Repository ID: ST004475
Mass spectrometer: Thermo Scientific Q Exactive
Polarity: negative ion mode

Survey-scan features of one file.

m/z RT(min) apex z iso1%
174.934 9.10 4.3e4 - -
83.049 9.10 4.1e4 - -
297.107 9.10 3.8e4 - -
159.939 9.11 2.3e5 - -
114.934 9.11 1.3e5 - -
304.061 9.11 5.2e4 - -
156.945 9.11 4.5e4 - -
280.957 9.11 3.6e4 - -
123.027 9.12 8.3e4 - -
115.921 9.12 7.7e4 - -
161.914 9.12 5.6e4 - -
76.970 9.12 3.5e4 - -
118.023 9.14 3.6e4 - -
179.038 9.15 2.2e5 - -
140.963 9.15 2.0e5 - -
162.893 9.15 4.4e4 - -
410.563 9.15 4.0e4 - -
141.070 9.16 1.9e5 - -
177.040 9.16 7.8e4 - -
195.906 9.16 6.3e4 - -
161.936 9.16 6.2e4 - -
175.025 9.17 1.0e5 - -
236.953 9.17 5.0e4 - -
142.925 9.17 4.1e4 - -
171.911 9.18 5.4e4 - -
448.004 9.21 9.0e4 - -
259.022 9.21 8.5e4 - -
169.985 9.21 5.9e4 - -
188.957 9.21 3.7e4 - -
120.987 9.21 3.0e4 - -
235.046 9.22 3.2e4 - -
168.043 9.24 4.0e4 - -
179.038 9.27 2.1e5 - -
140.964 9.27 2.0e5 - -
505.979 9.28 1.4e5 - -
252.988 9.28 3.7e4 - -
148.906 9.31 7.5e4 - -
164.021 9.31 4.9e4 - -
95.980 9.31 3.8e4 - -
282.958 9.32 4.3e4 - -
83.049 9.32 4.2e4 - -
156.999 9.33 7.3e4 - -
260.976 9.33 5.7e4 - -
205.035 9.34 9.1e4 - -
298.931 9.34 5.9e4 - -
206.968 9.34 3.0e4 - -
294.993 9.35 2.1e5 - -
140.964 9.35 1.8e5 - -
338.066 9.35 1.1e5 - -
173.009 9.35 9.5e4 - -
217.016 9.35 8.0e4 - -
337.040 9.35 6.6e4 - -
293.997 9.35 4.2e4 - -
83.001 9.35 4.1e4 - -
266.900 9.37 1.9e5 - -
78.936 9.37 9.1e4 - -
152.986 9.37 7.5e4 - -
434.864 9.37 6.4e4 - -
532.841 9.37 5.5e4 - -
209.030 9.37 3.9e4 - -
187.996 9.38 1.9e5 - -
141.071 9.38 1.5e5 - -
284.911 9.38 1.5e5 - -
410.563 9.38 1.2e5 - -
282.953 9.38 1.2e5 - -
264.942 9.38 9.6e4 - -
174.988 9.38 8.7e4 - -
210.992 9.38 6.5e4 - -
523.998 9.38 5.6e4 - -
161.009 9.38 4.4e4 - -
496.108 9.38 3.9e4 - -
630.818 9.38 3.5e4 - -
378.887 9.38 3.0e4 - -
78.982 9.39 3.2e5 - -
176.926 9.39 2.0e5 - -
264.952 9.39 6.3e4 - -
194.927 9.39 5.1e4 - -
432.558 9.39 3.3e4 - -
219.012 9.40 5.4e4 - -
282.962 9.41 2.3e5 - -
296.982 9.41 1.5e5 - -
186.965 9.41 8.3e4 - -
116.983 9.41 5.2e4 - -
305.069 9.41 5.0e4 - -
149.009 9.41 3.2e4 - -
141.070 9.42 1.4e5 - -
148.906 9.42 7.7e4 - -
290.948 9.42 5.9e4 - -
134.866 9.42 5.1e4 - -
212.978 9.42 4.9e4 - -
608.836 9.43 8.5e4 - -
289.033 9.43 5.8e4 - -
118.999 9.43 4.0e4 - -
179.976 9.43 3.9e4 - -
285.973 9.43 3.7e4 - -
326.188 9.43 3.5e4 - -
232.902 9.44 6.8e4 - -
458.853 9.44 4.2e4 - -
409.145 9.44 3.8e4 - -
97.976 9.44 3.5e4 - -
